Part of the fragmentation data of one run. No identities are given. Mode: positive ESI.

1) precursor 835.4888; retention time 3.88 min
ms2 = {210.113: 0.02, 224.992: 0.02, 303.156: 0.03, 307.056: 0.03, 351.178: 0.03, 373.217: 0.02, 434.155: 0.03, 479.258: 0.07, 491.713: 0.03, 533.901: 0.03, 539.212: 0.03, 549.285: 0.06, 561.937: 0.03, 581.311: 0.03, 583.384: 0.03, 661.967: 0.03, 692.446: 0.03, 767.228: 0.03, 809.445: 0.03, 821.490: 0.04, 833.546: 0.04, 835.476: 1.00}

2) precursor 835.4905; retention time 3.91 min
ms2 = {96.044: 0.70, 149.048: 0.82, 178.082: 0.89, 197.054: 0.74, 205.097: 0.73, 235.147: 1.00, 248.130: 0.70, 274.134: 0.80, 373.202: 0.82, 395.223: 0.76, 422.277: 0.82, 433.231: 0.77, 461.202: 0.82, 495.122: 0.76, 533.290: 0.80, 580.762: 0.74, 596.786: 0.74, 662.869: 0.73, 690.353: 0.79, 719.538: 0.73, 797.731: 0.77, 832.937: 0.77}

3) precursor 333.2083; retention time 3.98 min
ms2 = {131.083: 0.42, 151.111: 0.34, 159.119: 0.27, 165.093: 0.50, 174.105: 0.28, 205.052: 0.29, 215.999: 0.29, 219.131: 0.38, 236.119: 0.29, 241.157: 0.27, 262.196: 0.29, 271.924: 0.32, 275.077: 0.31, 275.163: 0.41, 280.141: 0.29, 287.173: 0.53, 299.201: 0.36, 315.192: 0.33, 317.201: 0.64, 318.208: 0.29, 331.150: 0.44, 331.186: 1.00}

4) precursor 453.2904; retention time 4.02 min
ms2 = {111.081: 0.08, 119.083: 0.16, 123.080: 0.22, 131.089: 0.09, 151.040: 0.11, 159.060: 0.09, 161.100: 0.09, 162.134: 0.11, 179.143: 0.09, 205.127: 0.10, 207.173: 0.12, 221.189: 1.00, 222.194: 0.14, 238.129: 0.09, 272.853: 0.11, 319.222: 0.11, 319.253: 0.09, 320.103: 0.09, 330.170: 0.09, 357.152: 0.11, 438.120: 0.09, 445.231: 0.09}

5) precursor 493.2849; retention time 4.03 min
ms2 = {220.054: 0.31, 220.087: 0.31, 221.047: 0.32, 235.097: 0.40, 253.108: 0.32, 260.135: 0.31, 263.157: 0.33, 267.084: 0.52, 267.122: 0.37, 271.121: 0.71, 284.287: 0.33, 285.131: 0.44, 286.143: 0.33, 303.144: 0.41, 327.196: 0.32, 333.237: 0.38, 359.215: 0.67, 393.184: 1.00, 394.195: 0.56, 395.203: 0.33, 449.090: 0.41, 470.777: 0.38}

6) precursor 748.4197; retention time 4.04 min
ms2 = {101.000: 0.21, 168.029: 0.32, 241.124: 0.21, 265.162: 0.21, 269.144: 0.19, 273.145: 0.33, 285.132: 0.19, 325.112: 0.19, 348.170: 1.00, 380.213: 0.21, 398.148: 0.19, 423.172: 0.19, 431.252: 0.20, 437.187: 0.49, 437.224: 0.20, 486.738: 0.21, 517.268: 0.25, 536.253: 0.21, 564.917: 0.23, 567.294: 0.19, 698.787: 0.20, 733.450: 0.19}

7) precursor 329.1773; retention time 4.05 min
ms2 = {147.116: 0.10, 149.051: 0.07, 168.039: 0.06, 171.014: 0.07, 173.047: 0.06, 185.071: 0.06, 214.133: 0.07, 215.084: 0.08, 216.080: 0.07, 227.257: 0.06, 241.034: 0.06, 246.104: 0.06, 251.161: 1.00, 252.163: 0.17, 267.130: 0.08, 267.267: 0.06, 270.084: 0.06, 281.215: 0.07, 285.140: 0.07, 301.097: 0.06, 310.206: 0.08, 327.134: 0.07}

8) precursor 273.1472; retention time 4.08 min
ms2 = {133.031: 0.03, 135.079: 0.03, 141.069: 0.02, 143.088: 0.02, 147.115: 0.03, 150.102: 0.02, 152.050: 0.03, 163.111: 0.04, 169.047: 0.02, 177.101: 0.03, 179.109: 0.04, 190.131: 0.02, 193.087: 0.03, 229.079: 0.05, 237.089: 0.02, 246.101: 0.02, 256.140: 0.02, 256.176: 0.03, 256.270: 0.02, 271.122: 0.05, 271.242: 0.10, 273.144: 1.00}

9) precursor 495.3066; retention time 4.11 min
ms2 = {203.916: 0.06, 235.099: 0.30, 236.098: 0.13, 251.160: 0.08, 253.109: 0.36, 254.110: 0.14, 267.126: 0.31, 268.128: 0.11, 271.118: 0.40, 272.122: 0.09, 285.135: 1.00, 286.140: 0.18, 289.100: 0.06, 303.146: 0.35, 305.156: 0.11, 382.688: 0.12, 414.821: 0.09, 417.159: 0.07, 463.266: 0.12, 463.683: 0.06, 481.306: 0.17, 493.275: 0.55}

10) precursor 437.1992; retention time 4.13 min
ms2 = {156.141: 0.14, 210.104: 0.12, 249.173: 0.11, 251.164: 0.16, 253.107: 0.10, 266.106: 0.10, 279.136: 0.10, 289.100: 0.11, 293.127: 0.11, 315.155: 0.11, 323.982: 0.11, 324.240: 0.11, 331.198: 0.12, 357.168: 0.12, 371.166: 0.13, 400.156: 0.11, 409.902: 0.11, 415.110: 0.12, 418.172: 0.10, 434.192: 0.11, 435.230: 0.23, 437.195: 1.00}

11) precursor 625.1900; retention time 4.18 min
ms2 = {143.083: 0.08, 144.097: 0.07, 157.098: 0.07, 175.110: 0.11, 223.146: 0.07, 224.152: 0.08, 241.155: 0.10, 281.186: 0.14, 297.042: 0.07, 479.276: 0.07, 483.235: 0.19, 483.302: 0.07, 483.337: 0.08, 491.104: 0.09, 512.626: 0.07, 543.254: 1.00, 544.257: 0.37, 545.259: 0.10, 548.773: 0.07, 575.893: 0.08, 622.379: 0.08, 623.179: 0.74}

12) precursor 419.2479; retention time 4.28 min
ms2 = {131.082: 0.05, 168.076: 0.17, 169.084: 0.05, 173.096: 0.05, 187.091: 0.05, 191.064: 0.06, 197.080: 0.06, 223.097: 0.15, 224.094: 0.06, 301.180: 0.05, 303.159: 0.05, 327.197: 0.05, 331.186: 0.08, 337.180: 0.05, 339.190: 0.06, 371.217: 0.05, 386.242: 0.06, 387.216: 1.00, 388.218: 0.30, 389.215: 0.09, 417.223: 0.07, 419.242: 0.67}

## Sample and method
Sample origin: Cyanobacteria
MS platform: maXis
Preparation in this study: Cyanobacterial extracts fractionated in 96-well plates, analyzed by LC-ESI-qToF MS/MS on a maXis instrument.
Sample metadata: method: LC-ESI-qToF MS/MS, maXis
Title: Cyanobacteria
